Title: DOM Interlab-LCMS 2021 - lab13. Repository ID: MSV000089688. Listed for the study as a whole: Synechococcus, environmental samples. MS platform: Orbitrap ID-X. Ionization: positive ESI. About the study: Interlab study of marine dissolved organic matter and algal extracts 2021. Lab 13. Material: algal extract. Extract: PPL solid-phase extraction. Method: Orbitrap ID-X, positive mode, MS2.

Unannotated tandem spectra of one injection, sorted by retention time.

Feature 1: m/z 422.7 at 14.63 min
71.2:5%
83.2:4%
89.1:22%
133.2:15%
146.9:4%
146.9:4%
173.5:7%
195.3:21%
376.7:100%
377.7:19%
404.7:43%
405.7:12%
405.8:8%
422.7:7%
422.7:56%

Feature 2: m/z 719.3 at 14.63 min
95.2:6%
125.2:4%
173.5:45%
244.5:8%
245.5:10%
254.5:4%
266.5:13%
267.6:17%
268.6:6%
284.6:16%
285.6:17%
286.6:6%
495.0:8%
511.0:19%
512.0:52%
513.0:100%
514.0:15%
529.0:14%
530.0:27%
531.0:71%
532.0:8%
703.2:5%

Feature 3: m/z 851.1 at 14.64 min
91.1:19%
149.2:15%
167.2:20%
173.5:37%
173.5:72%
223.3:19%
225.3:25%
246.2:13%
281.3:14%
285.3:54%
286.3:22%
287.3:14%
299.4:57%
300.4:21%
313.6:50%
314.6:16%
355.4:100%
356.4:66%
357.4:48%
359.4:50%
360.4:31%
361.4:24%
371.5:29%
372.5:22%
373.5:23%
429.5:23%
431.5:19%
724.2:13%

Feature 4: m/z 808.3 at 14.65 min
90.0:10%
90.2:8%
95.2:7%
106.9:7%
108.4:8%
111.0:7%
114.1:8%
132.4:7%
155.4:11%
168.1:10%
169.9:11%
171.1:9%
173.5:28%
173.5:100%
199.0:10%
211.0:11%
221.5:10%
223.3:10%
231.0:11%
233.3:11%
241.5:13%
283.5:12%
313.6:23%
335.5:14%
475.6:13%
497.8:35%
742.3:72%
743.3:49%

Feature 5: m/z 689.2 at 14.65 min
89.1:17%
92.3:5%
107.2:5%
129.3:5%
133.2:9%
146.8:7%
146.9:6%
163.9:5%
165.5:6%
167.2:5%
173.5:7%
181.1:5%
228.5:15%
266.5:8%
267.6:15%
284.6:17%
285.6:19%
301.8:6%
313.6:10%
443.5:7%
495.0:24%
496.0:100%
497.0:17%
513.0:14%
514.0:55%
515.0:10%
672.2:7%
673.2:7%

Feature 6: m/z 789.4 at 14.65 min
173.5:20%
173.5:27%
185.2:4%
250.3:4%
289.4:4%
313.6:26%
314.6:7%
339.6:4%
353.6:7%
541.7:4%
592.1:26%
593.1:13%
694.4:5%
731.2:6%
749.2:100%

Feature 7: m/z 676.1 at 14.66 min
85.1:1%
95.2:1%
97.2:1%
127.2:1%
173.5:4%
173.5:2%
235.3:1%
313.6:3%
383.5:1%
419.6:6%
420.6:2%
482.9:1%
497.8:17%
498.8:6%
640.0:2%
641.0:1%
676.1:100%
676.1:2%

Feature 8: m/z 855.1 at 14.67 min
149.2:46%
173.5:82%
173.6:46%
223.3:46%
285.3:46%
299.4:49%
300.4:22%
313.6:100%
314.6:21%
345.3:34%
355.4:75%
356.4:38%
357.4:23%
357.4:28%
358.4:22%
359.4:80%
360.4:28%
371.5:23%
415.4:49%
416.5:34%
419.4:59%
420.4:26%
475.5:21%
490.5:23%
622.1:54%
623.1:23%
658.1:27%
855.4:96%

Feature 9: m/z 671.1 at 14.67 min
97.2:13%
161.2:15%
173.5:5%
235.3:86%
236.3:9%
313.6:86%
314.6:15%
473.8:100%
474.8:33%

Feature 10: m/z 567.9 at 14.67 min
80.1:1%
85.2:2%
95.2:2%
119.1:2%
173.5:11%
173.6:2%
196.1:1%
251.4:5%
255.4:5%
261.5:2%
279.5:3%
282.6:2%
283.5:3%
283.6:4%
284.6:2%
300.6:2%
311.5:3%
311.6:3%
312.6:2%
361.1:2%
496.9:2%
500.4:2%
567.9:100%
568.0:3%
568.1:6%

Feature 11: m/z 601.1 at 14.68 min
85.2:6%
85.5:5%
87.1:5%
89.1:100%
90.2:5%
92.1:5%
109.4:5%
114.1:5%
130.2:12%
133.2:89%
143.1:5%
157.3:6%
170.4:6%
173.3:6%
173.5:12%
173.5:34%
177.3:21%
193.6:5%
246.2:6%
251.4:5%
415.7:77%
416.7:27%
560.1:11%
561.1:7%
566.0:7%
588.8:7%
601.1:41%

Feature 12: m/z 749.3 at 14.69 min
95.2:5%
173.5:4%
239.5:4%
313.6:5%
313.6:100%
314.6:19%
511.0:17%
529.0:14%
552.1:44%
553.1:19%
749.2:16%

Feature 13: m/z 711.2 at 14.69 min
89.3:5%
99.3:4%
109.5:4%
132.7:5%
159.6:5%
173.5:52%
173.6:10%
180.6:4%
189.6:5%
202.5:5%
209.5:4%
260.5:5%
271.6:5%
271.7:5%
307.0:5%
313.6:6%
318.1:5%
400.2:5%
405.4:5%
424.3:4%
473.7:5%
535.0:32%
536.0:21%
542.6:5%
711.2:100%

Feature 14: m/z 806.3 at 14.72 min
146.8:2%
146.9:2%
162.7:2%
173.5:6%
202.2:2%
255.4:3%
255.8:2%
256.4:2%
291.7:3%
311.6:5%
313.6:22%
314.6:5%
328.6:2%
331.5:7%
339.3:2%
371.6:3%
497.8:9%
498.8:3%
549.8:3%
552.1:3%
591.1:4%
592.1:7%
610.1:4%
651.2:3%
723.2:3%
749.2:3%
806.3:100%
806.4:4%

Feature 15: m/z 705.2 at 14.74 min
244.5:9%
266.5:18%
284.6:23%
493.0:7%
511.0:100%
512.0:41%
529.0:62%
530.0:27%
687.2:6%

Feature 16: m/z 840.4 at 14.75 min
93.4:2%
93.5:2%
93.5:3%
95.2:2%
109.2:2%
173.5:10%
243.3:2%
259.5:2%
313.6:23%
314.6:6%
339.6:5%
340.6:4%
365.6:6%
387.6:2%
497.8:20%
498.8:10%
578.1:3%
579.1:6%
580.1:3%
583.9:4%
584.9:4%
590.1:3%
626.1:4%
670.1:4%
671.1:2%
740.2:4%
741.2:3%
840.4:100%

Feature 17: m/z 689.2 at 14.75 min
89.1:4%
133.2:4%
173.5:7%
228.5:15%
266.5:15%
284.6:28%
285.6:5%
302.6:7%
477.0:6%
495.0:100%
496.0:42%
513.0:60%
514.0:27%
671.2:8%
672.2:5%

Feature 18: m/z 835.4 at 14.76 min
95.2:7%
109.2:10%
155.3:8%
171.3:15%
173.3:5%
173.5:23%
173.5:16%
193.3:6%
211.3:4%
229.4:38%
230.4:8%
239.5:6%
267.4:11%
313.6:100%
314.6:33%
317.4:4%
467.8:88%
468.8:39%
505.9:13%
506.9:5%
523.9:66%
524.9:47%
606.1:15%
607.1:9%
638.1:8%
639.1:12%

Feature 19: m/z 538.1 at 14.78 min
71.7:5%
75.5:4%
92.9:4%
128.7:4%
173.5:30%
173.5:16%
214.4:4%
259.4:4%
281.6:27%
282.6:88%
282.6:34%
283.6:100%
284.6:11%
299.6:35%
300.6:29%
301.6:7%
344.9:5%
454.3:4%
530.3:5%

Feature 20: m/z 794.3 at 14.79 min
88.3:1%
88.3:2%
88.4:1%
173.5:2%
173.5:1%
313.6:2%
319.5:3%
497.8:19%
498.8:6%
537.8:7%
538.8:2%
632.1:1%
794.3:100%

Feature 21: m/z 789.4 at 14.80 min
169.3:7%
173.5:7%
183.3:27%
251.5:16%
279.5:4%
313.6:43%
314.6:10%
353.6:20%
354.6:5%
592.1:100%
593.1:52%
749.2:20%

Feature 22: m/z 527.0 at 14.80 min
87.1:4%
89.1:75%
130.2:7%
133.2:86%
134.2:6%
173.5:12%
177.3:22%
221.4:4%
239.4:5%
283.5:5%
327.5:100%
328.5:23%
443.8:4%
509.9:6%
510.9:5%
527.0:14%
527.1:7%

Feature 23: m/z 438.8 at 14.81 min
89.1:49%
133.2:40%
151.2:5%
173.5:4%
177.3:7%
195.3:5%
239.4:100%
240.4:7%
421.8:5%

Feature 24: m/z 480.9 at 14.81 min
69.1:6%
71.2:100%
72.9:5%
85.2:81%
89.1:10%
99.2:14%
103.2:45%
113.2:10%
117.2:17%
145.3:7%
161.3:14%
169.2:5%
173.5:36%
173.5:12%
199.0:5%
219.4:12%
227.5:38%
268.2:6%
271.5:18%
285.6:40%
325.3:5%
408.4:5%
463.9:87%
464.9:29%
480.9:5%

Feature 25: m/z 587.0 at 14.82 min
85.2:9%
89.1:18%
95.2:9%
109.2:11%
133.2:16%
173.5:40%
173.6:8%
189.3:18%
207.3:10%
225.3:29%
281.4:24%
313.5:15%
313.6:100%
314.6:24%
327.5:7%
371.6:10%
519.9:48%
520.9:17%
535.9:5%
536.0:5%
537.9:15%
538.9:10%
550.4:5%
551.9:10%
552.9:8%

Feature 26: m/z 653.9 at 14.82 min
173.5:4%
465.7:10%
480.7:9%
503.7:11%
504.7:4%
535.8:24%
536.8:10%
561.8:4%
579.8:72%
580.8:30%
593.9:4%
594.9:20%
595.9:6%
621.9:16%
622.9:8%
653.9:100%

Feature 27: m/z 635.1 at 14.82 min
79.1:7%
97.2:5%
107.2:7%
125.2:4%
173.5:7%
199.3:77%
200.3:6%
313.6:100%
314.6:16%
437.8:77%
438.8:26%

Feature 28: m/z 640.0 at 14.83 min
80.0:1%
85.1:1%
95.2:1%
97.1:1%
97.2:1%
109.2:1%
127.2:1%
140.7:1%
158.2:1%
173.5:10%
199.3:1%
221.0:1%
283.5:2%
297.6:2%
305.4:1%
313.6:3%
383.5:8%
384.6:1%
431.2:1%
497.8:17%
498.8:3%
606.1:2%
640.0:100%

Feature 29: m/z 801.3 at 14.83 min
88.5:4%
90.5:5%
95.2:10%
99.7:5%
104.5:6%
104.8:5%
107.2:6%
108.7:5%
115.3:5%
167.2:7%
172.9:7%
173.5:24%
173.5:69%
178.7:7%
205.0:9%
245.4:8%
251.5:9%
265.1:8%
302.8:10%
313.6:100%
314.6:20%
539.8:9%
556.9:9%
588.0:29%
592.1:40%
605.1:30%
606.1:40%

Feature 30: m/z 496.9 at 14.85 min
89.1:79%
130.2:6%
133.2:59%
173.5:14%
177.3:16%
195.3:5%
283.5:100%
284.5:15%
479.9:5%
496.9:9%

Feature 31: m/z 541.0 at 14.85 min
89.1:68%
90.2:4%
121.2:4%
133.2:69%
134.2:6%
171.3:5%
173.5:5%
173.5:23%
177.3:16%
189.3:4%
239.4:4%
249.4:9%
267.4:13%
283.5:7%
327.5:100%
328.5:22%
523.9:5%
541.0:14%

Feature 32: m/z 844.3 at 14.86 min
93.8:2%
93.9:2%
93.9:3%
173.5:5%
313.6:4%
333.5:7%
494.1:2%
497.8:24%
498.8:10%
530.7:2%
551.8:7%
552.8:3%
601.2:2%
605.9:3%
618.1:22%
619.1:15%
710.2:2%
808.3:45%
809.3:47%
844.3:100%

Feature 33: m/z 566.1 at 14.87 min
173.5:18%
281.6:32%
282.6:100%
283.6:21%
299.6:39%
300.6:8%
309.6:36%
310.6:99%
311.6:24%
327.7:32%
328.7:13%
565.9:13%
566.0:5%
566.1:60%

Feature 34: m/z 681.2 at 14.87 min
117.6:4%
142.3:4%
142.6:4%
163.4:5%
173.5:5%
173.5:6%
173.5:39%
173.6:8%
179.2:4%
313.6:5%
383.5:6%
439.6:34%
440.6:6%
495.8:100%
496.8:39%
551.9:58%
552.9:23%
608.0:52%
609.0:31%
646.1:6%
664.1:77%
665.1:48%
681.2:15%

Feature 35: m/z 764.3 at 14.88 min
88.6:9%
88.9:10%
92.6:10%
103.7:10%
109.3:12%
139.6:12%
143.9:13%
151.1:16%
162.0:16%
167.2:15%
173.0:16%
173.5:100%
176.9:17%
191.0:20%
313.6:24%
326.3:19%
368.5:19%
414.7:16%
467.8:30%
495.8:25%
496.8:24%
511.8:34%
578.1:18%
665.7:19%

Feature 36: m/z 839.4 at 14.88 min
95.2:7%
109.2:7%
173.5:6%
173.5:6%
229.4:6%
239.5:6%
265.5:5%
303.4:5%
313.6:100%
314.6:32%
339.6:37%
340.6:12%
403.6:13%
404.6:7%
467.8:9%
468.8:4%
497.8:5%
539.8:7%
541.9:6%
542.9:4%
565.9:7%
578.1:30%
579.1:24%
642.1:38%
643.1:45%
686.1:7%
724.1:6%
839.4:6%

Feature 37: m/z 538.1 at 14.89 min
173.5:9%
281.6:33%
282.6:100%
283.6:18%
299.6:37%
300.6:7%
538.1:29%

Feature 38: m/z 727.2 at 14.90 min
82.4:10%
95.2:9%
123.2:9%
144.1:10%
173.5:28%
173.5:87%
177.3:9%
185.7:9%
199.5:9%
208.6:9%
224.3:10%
237.1:10%
313.6:16%
336.2:8%
403.0:9%
446.0:11%
551.0:26%
552.0:100%
553.0:13%
687.1:15%
710.5:11%

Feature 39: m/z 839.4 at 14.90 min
95.2:5%
109.2:6%
173.3:5%
173.5:13%
229.4:6%
239.5:6%
265.5:5%
313.6:100%
314.6:29%
339.6:45%
340.6:11%
385.6:5%
403.6:13%
404.6:5%
467.8:12%
468.8:7%
497.8:4%
539.8:13%
565.9:9%
578.1:43%
579.1:26%
642.1:33%
643.1:28%
686.1:9%
724.1:5%
839.4:13%

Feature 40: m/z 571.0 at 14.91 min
89.1:95%
130.2:5%
133.2:84%
134.2:7%
173.5:9%
173.5:15%
177.3:23%
221.4:5%
283.5:6%
327.5:7%
371.6:100%
372.6:25%
535.9:7%
554.0:7%
571.0:22%

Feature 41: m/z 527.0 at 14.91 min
89.1:67%
130.2:6%
133.2:62%
134.2:7%
173.5:10%
173.5:5%
177.3:18%
221.4:5%
283.5:5%
327.5:100%
328.5:18%
509.9:5%
527.0:19%

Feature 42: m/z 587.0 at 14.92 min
83.2:5%
95.2:5%
99.1:6%
109.2:6%
158.9:4%
163.3:8%
173.5:39%
181.3:14%
191.3:18%
209.3:12%
227.4:20%
283.4:9%
283.5:9%
313.6:100%
314.6:20%
315.5:34%
316.5:10%
341.1:5%
539.9:13%
540.9:9%
554.0:45%
555.0:20%

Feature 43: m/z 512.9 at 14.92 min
89.1:70%
130.2:7%
133.2:63%
173.5:7%
173.5:9%
177.3:16%
239.4:7%
283.5:11%
327.5:100%
328.5:18%
495.0:5%
495.9:6%
512.9:20%

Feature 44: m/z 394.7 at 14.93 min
89.1:57%
133.2:32%
151.2:4%
173.5:11%
177.3:7%
195.3:100%
196.3:8%

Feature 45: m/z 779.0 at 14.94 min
114.1:5%
114.2:7%
114.3:5%
120.4:6%
122.6:5%
136.9:6%
146.2:7%
158.7:7%
167.2:8%
173.5:100%
190.1:7%
223.3:30%
225.3:10%
226.3:8%
226.6:8%
226.8:7%
230.2:8%
285.3:16%
299.4:35%
355.4:69%
356.4:27%
359.4:17%
360.4:11%
371.5:24%
429.5:19%
430.5:11%
479.2:10%
506.3:9%

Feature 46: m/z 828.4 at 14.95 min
90.6:4%
93.4:4%
94.4:4%
112.0:5%
121.8:4%
121.9:5%
133.0:5%
139.2:5%
173.5:7%
173.5:10%
173.5:71%
173.6:12%
190.7:7%
249.5:6%
313.6:10%
445.7:8%
497.8:19%
498.9:8%
510.0:7%
691.0:8%
828.4:100%

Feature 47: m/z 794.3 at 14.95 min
88.3:1%
88.3:2%
88.4:1%
88.4:1%
173.5:9%
196.1:1%
208.8:1%
270.2:1%
282.7:1%
313.6:2%
319.5:3%
467.9:1%
497.8:16%
498.8:3%
537.8:5%
538.8:2%
614.1:1%
719.8:1%
739.6:1%
789.2:1%
794.3:100%
794.4:1%
794.5:1%

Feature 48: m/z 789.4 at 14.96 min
135.3:5%
153.3:8%
173.5:13%
173.6:5%
261.5:5%
279.5:15%
280.5:5%
313.6:67%
314.6:15%
353.6:23%
354.6:7%
592.1:100%
593.1:60%
749.2:31%

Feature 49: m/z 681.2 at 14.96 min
173.5:8%
173.5:7%
383.5:5%
439.6:32%
440.6:9%
495.8:100%
496.8:32%
551.9:63%
552.9:27%
608.0:55%
609.0:29%
664.1:84%
665.1:48%

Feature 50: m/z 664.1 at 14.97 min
173.5:8%
173.5:6%
383.5:15%
439.6:44%
440.6:11%
495.8:100%
496.8:33%
551.9:48%
552.9:19%
608.0:46%
609.0:19%
664.1:52%

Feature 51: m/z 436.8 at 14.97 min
71.2:100%
72.2:5%
85.2:75%
89.1:5%
97.2:4%
99.2:9%
111.2:4%
113.2:7%
117.2:23%
169.4:4%
173.5:11%
173.5:6%
175.3:5%
227.5:18%
285.6:37%
286.6:5%
419.8:67%
420.8:13%
